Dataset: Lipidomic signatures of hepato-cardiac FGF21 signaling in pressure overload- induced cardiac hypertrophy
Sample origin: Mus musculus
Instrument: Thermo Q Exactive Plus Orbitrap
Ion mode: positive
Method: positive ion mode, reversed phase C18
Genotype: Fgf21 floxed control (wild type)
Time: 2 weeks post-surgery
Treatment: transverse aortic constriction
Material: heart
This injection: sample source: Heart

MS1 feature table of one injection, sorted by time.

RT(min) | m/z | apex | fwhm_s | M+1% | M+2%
13.84 | 639.659 | 2.6e5 | 63 | - | -
13.84 | 707.491 | 1.7e5 | 34 | - | -
13.86 | 666.640 | 1.3e6 | 6 | 44 | -
13.86 | 736.543 | 3.9e5 | 38 | 54 | -
13.86 | 770.651 | 7.5e4 | 33 | - | -
13.89 | 752.566 | 1.1e6 | 38 | 17 | -
13.89 | 640.624 | 1.1e6 | 6 | 49 | -
13.89 | 708.512 | 9.0e5 | 35 | 49 | -
13.89 | 880.679 | 3.1e5 | 6 | 59 | -
13.89 | 225.209 | 2.7e5 | 13 | - | -
13.89 | 694.496 | 1.9e5 | 50 | 50 | -
13.89 | 740.640 | 1.2e5 | 11 | - | -
13.89 | 860.637 | 1.1e5 | 14 | - | -
13.89 | 742.620 | 8.0e4 | 10 | - | -
13.89 | 394.279 | 7.0e4 | 21 | - | -
13.89 | 529.414 | 7.0e4 | 12 | - | -
13.89 | 436.290 | 6.9e4 | 10 | - | -
13.90 | 722.527 | 1.4e6 | 35 | 48 | 11
13.90 | 732.591 | 1.1e6 | 7 | 45 | -
13.90 | 690.604 | 8.1e5 | 5 | - | -
13.90 | 803.673 | 5.8e5 | 11 | 24 | -
13.90 | 810.634 | 2.8e5 | 10 | 53 | -
13.90 | 778.554 | 1.3e5 | 31 | - | -
13.90 | 227.206 | 1.1e5 | 10 | - | -
13.90 | 728.604 | 8.1e4 | 10 | - | -
13.90 | 714.588 | 7.8e4 | 17 | - | -
13.90 | 184.181 | 7.0e4 | 24 | - | -
13.90 | 458.311 | 7.0e4 | 15 | - | -
13.94 | 758.606 | 1.8e6 | 9 | 45 | -
13.94 | 820.664 | 1.4e6 | 5 | 52 | -
13.94 | 780.671 | 1.1e6 | 5 | - | -
13.94 | 832.241 | 1.1e6 | 5 | 70 | -
13.94 | 706.599 | 8.5e5 | 5 | - | -
13.94 | 638.656 | 6.2e5 | 43 | - | -
13.94 | 852.686 | 5.4e5 | 10 | - | -
13.94 | 680.480 | 5.2e5 | 59 | 45 | -
13.94 | 834.636 | 3.7e5 | 7 | - | -
13.94 | 618.619 | 2.7e5 | 21 | - | -
13.94 | 878.700 | 1.8e5 | 10 | 59 | -
13.94 | 790.622 | 9.9e4 | 11 | - | -
13.94 | 487.393 | 9.8e4 | 12 | - | -
13.94 | 690.687 | 8.5e4 | 53 | - | -
13.94 | 195.149 | 7.6e4 | 15 | - | -
13.94 | 685.436 | 7.4e4 | 10 | - | -
13.94 | 668.694 | 7.1e4 | 37 | - | -
13.97 | 735.734 | 1.7e6 | 8 | 45 | -
13.97 | 624.640 | 1.2e6 | 43 | 46 | 10
13.97 | 856.678 | 1.2e6 | 9 | 55 | 15
13.97 | 838.631 | 9.0e5 | 8 | 52 | -
13.97 | 693.687 | 7.5e5 | 7 | - | -
13.97 | 537.535 | 6.7e5 | 63 | - | -
13.97 | 693.670 | 6.6e5 | 7 | - | -
13.97 | 808.622 | 6.0e5 | 8 | - | -
13.97 | 778.590 | 4.0e5 | 58 | 45 | 54
13.97 | 707.702 | 2.8e5 | 7 | - | -
13.97 | 596.609 | 2.3e5 | 43 | - | -
13.97 | 676.671 | 1.9e5 | 43 | 58 | -
13.97 | 446.274 | 7.2e4 | 26 | - | -
14.00 | 918.694 | 1.4e6 | 7 | 59 | -
14.00 | 804.704 | 1.2e6 | 7 | - | -
14.00 | 550.628 | 4.4e5 | 65 | 41 | -
14.00 | 625.632 | 1.0e5 | 10 | - | -
14.00 | 708.496 | 8.0e4 | 18 | - | -
14.03 | 854.699 | 1.9e5 | 11 | 53 | -
14.03 | 746.641 | 1.3e5 | 9 | - | -
14.03 | 348.325 | 1.1e5 | 104 | - | -
14.05 | 786.639 | 1.6e6 | 4 | 56 | -
14.05 | 772.623 | 1.3e6 | 4 | - | -
14.05 | 873.752 | 1.1e6 | 6 | 55 | -
14.05 | 785.620 | 1.1e6 | 6 | - | -
14.05 | 828.682 | 7.8e5 | 9 | 55 | -
14.05 | 640.587 | 6.1e5 | 6 | - | -
14.05 | 760.622 | 5.6e5 | 8 | 51 | -
14.05 | 844.660 | 2.8e5 | 7 | 48 | -
14.05 | 800.656 | 2.8e5 | 6 | - | -
14.05 | 774.634 | 2.2e5 | 7 | - | -
14.05 | 1245.529 | 1.9e5 | 7 | 85 | -
14.05 | 902.731 | 1.7e5 | 6 | - | -
14.05 | 339.289 | 1.5e5 | 12 | - | -
14.05 | 347.313 | 7.8e4 | 52 | - | -
14.08 | 818.662 | 1.4e6 | 9 | 55 | -
14.08 | 876.646 | 1.4e6 | 4 | - | -
14.08 | 666.603 | 4.3e5 | 10 | 44 | -
14.08 | 784.622 | 3.5e5 | 13 | - | -
14.08 | 538.539 | 2.6e5 | 59 | - | -
14.08 | 870.674 | 1.6e5 | 6 | - | -
14.08 | 704.516 | 1.5e5 | 106 | - | -
14.08 | 432.280 | 9.3e4 | 195 | - | -
14.08 | 337.273 | 8.0e4 | 8 | - | -
14.10 | 874.653 | 2.4e5 | 20 | 68 | -
14.10 | 589.567 | 1.5e5 | 55 | - | -
14.10 | 540.535 | 1.4e5 | 63 | - | -
14.10 | 838.180 | 1.3e5 | 7 | - | -
14.10 | 882.694 | 1.0e5 | 11 | - | -
14.10 | 450.357 | 8.2e4 | 56 | - | -
14.10 | 332.243 | 7.0e4 | 16 | - | -
14.12 | 707.702 | 1.6e6 | 5 | 42 | -
14.12 | 692.666 | 1.3e6 | 5 | 45 | -
14.12 | 894.694 | 1.3e6 | 8 | 62 | -
14.12 | 580.602 | 7.8e5 | 4 | - | -
